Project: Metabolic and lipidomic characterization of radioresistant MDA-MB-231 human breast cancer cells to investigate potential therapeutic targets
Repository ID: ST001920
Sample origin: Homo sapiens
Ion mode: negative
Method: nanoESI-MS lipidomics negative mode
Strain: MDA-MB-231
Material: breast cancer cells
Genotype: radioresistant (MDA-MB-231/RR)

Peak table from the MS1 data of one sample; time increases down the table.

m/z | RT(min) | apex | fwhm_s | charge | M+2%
773.7 | 1.04 | 3.6e3 | 4 | - | -
1042.4 | 1.04 | 2.8e3 | 6 | 1 | -
624.3 | 1.04 | 2.7e3 | 13 | - | -
599.0 | 1.04 | 2.7e3 | 10 | - | -
809.2 | 1.04 | 4.1e3 | 2 | - | -
508.7 | 1.04 | 3.9e3 | 3 | - | -
790.7 | 1.04 | 3.5e3 | 4 | - | -
775.6 | 1.04 | 3.5e3 | 11 | - | -
635.2 | 1.04 | 2.5e3 | 4 | - | -
807.9 | 1.05 | 6.7e3 | 3 | - | -
590.1 | 1.05 | 5.0e3 | 5 | - | -
596.4 | 1.05 | 4.8e3 | 2 | - | -
552.2 | 1.05 | 4.3e3 | 10 | - | -
1012.6 | 1.05 | 2.6e3 | 13 | - | -
834.5 | 1.05 | 2.5e3 | 2 | - | -
578.0 | 1.05 | 6.6e3 | 8 | - | -
539.1 | 1.05 | 6.6e3 | 6 | - | -
580.2 | 1.05 | 3.9e3 | 5 | - | -
590.5 | 1.05 | 3.8e3 | 5 | - | -
1067.5 | 1.05 | 3.2e3 | 14 | - | -
1036.4 | 1.05 | 3.2e3 | 2 | - | -
863.9 | 1.05 | 2.8e3 | 2 | - | -
591.1 | 1.05 | 4.0e3 | 12 | - | -
595.6 | 1.05 | 3.8e3 | 4 | - | -
836.5 | 1.05 | 3.3e3 | 2 | - | -
722.6 | 1.05 | 3.1e3 | 5 | - | -
637.0 | 1.05 | 2.8e3 | 7 | - | -
507.0 | 1.05 | 2.4e3 | 10 | - | -
818.6 | 1.05 | 4.7e3 | 4 | - | -
560.2 | 1.05 | 4.5e3 | 6 | - | -
805.7 | 1.05 | 4.1e3 | 8 | - | -
540.0 | 1.05 | 4.0e3 | 6 | - | -
1040.6 | 1.05 | 3.6e3 | 4 | 1 | -
762.7 | 1.05 | 2.8e3 | 3 | - | -
581.6 | 1.05 | 2.8e3 | 3 | - | -
1039.6 | 1.05 | 2.7e3 | 5 | - | -
1032.6 | 1.05 | 2.5e3 | 2 | - | -
716.6 | 1.05 | 2.5e3 | 6 | - | -
792.4 | 1.05 | 2.5e3 | 4 | - | -
595.1 | 1.06 | 5.3e3 | 3 | - | -
761.2 | 1.06 | 4.9e3 | 8 | 1 | -
576.9 | 1.06 | 3.2e3 | 9 | - | -
888.6 | 1.06 | 3.1e3 | 4 | 1 | -
641.1 | 1.06 | 2.7e3 | 8 | - | -
791.4 | 1.06 | 2.5e3 | 11 | - | -
556.5 | 1.06 | 3.9e3 | 2 | - | -
550.5 | 1.06 | 3.6e3 | 1 | - | -
831.2 | 1.06 | 3.4e3 | 5 | - | -
580.1 | 1.06 | 4.8e3 | 4 | - | -
581.0 | 1.06 | 4.2e3 | 6 | - | -
750.5 | 1.06 | 3.8e3 | 8 | - | -
805.6 | 1.06 | 3.4e3 | 14 | - | -
598.1 | 1.06 | 3.1e3 | 7 | - | -
532.8 | 1.06 | 2.5e3 | 5 | - | -
511.1 | 1.06 | 6.4e3 | 11 | - | -
759.6 | 1.06 | 5.5e3 | 4 | - | -
835.6 | 1.06 | 4.1e3 | 4 | - | -
593.4 | 1.06 | 4.0e3 | 5 | - | -
757.9 | 1.06 | 3.8e3 | 14 | - | -
759.1 | 1.06 | 3.5e3 | 8 | - | -
549.8 | 1.06 | 3.5e3 | 2 | - | -
533.9 | 1.06 | 3.2e3 | 6 | - | -
784.7 | 1.06 | 2.6e3 | 1 | - | -
746.5 | 1.06 | 2.5e3 | 7 | - | -
567.4 | 1.06 | 5.0e3 | 3 | - | -
810.3 | 1.07 | 3.0e3 | 6 | 1 | -
1041.3 | 1.07 | 2.9e3 | 4 | - | -
836.3 | 1.07 | 2.8e3 | 2 | - | -
776.6 | 1.07 | 3.3e3 | 6 | 1 | -
720.6 | 1.07 | 2.6e3 | 4 | - | -
1064.2 | 1.07 | 2.6e3 | 1 | - | -
789.3 | 1.07 | 6.4e3 | 6 | - | -
607.5 | 1.07 | 3.7e3 | 1 | - | -
597.1 | 1.07 | 3.3e3 | 10 | - | -
596.8 | 1.07 | 2.9e3 | 1 | - | -
807.7 | 1.07 | 6.7e3 | 14 | - | -
747.5 | 1.07 | 6.7e3 | 4 | - | -
783.9 | 1.07 | 4.4e3 | 7 | - | -
864.6 | 1.07 | 3.7e3 | 3 | - | -
819.1 | 1.07 | 2.6e3 | 1 | - | -
816.3 | 1.07 | 2.5e3 | 4 | - | -
718.6 | 1.07 | 5.2e3 | 7 | - | -
581.7 | 1.07 | 4.3e3 | 6 | - | -
552.2 | 1.07 | 4.0e3 | 6 | 1 | -
1067.6 | 1.07 | 3.3e3 | 22 | - | -
614.8 | 1.07 | 3.0e3 | 3 | - | -
539.7 | 1.07 | 3.0e3 | 1 | - | -
622.0 | 1.07 | 2.6e3 | 3 | - | -
593.8 | 1.08 | 6.1e3 | 1 | - | -
748.6 | 1.08 | 5.3e3 | 4 | - | -
886.6 | 1.08 | 4.9e3 | 6 | - | -
568.2 | 1.08 | 4.7e3 | 3 | - | -
588.9 | 1.08 | 3.9e3 | 11 | - | -
579.1 | 1.08 | 3.4e3 | 10 | - | -
1062.4 | 1.08 | 2.5e3 | 10 | - | -
510.2 | 1.08 | 3.8e3 | 8 | - | -
575.9 | 1.08 | 3.7e3 | 5 | - | -
617.9 | 1.08 | 3.2e3 | 5 | 1 | -
832.4 | 1.08 | 2.9e3 | 5 | - | -
834.4 | 1.08 | 3.6e3 | 5 | - | -
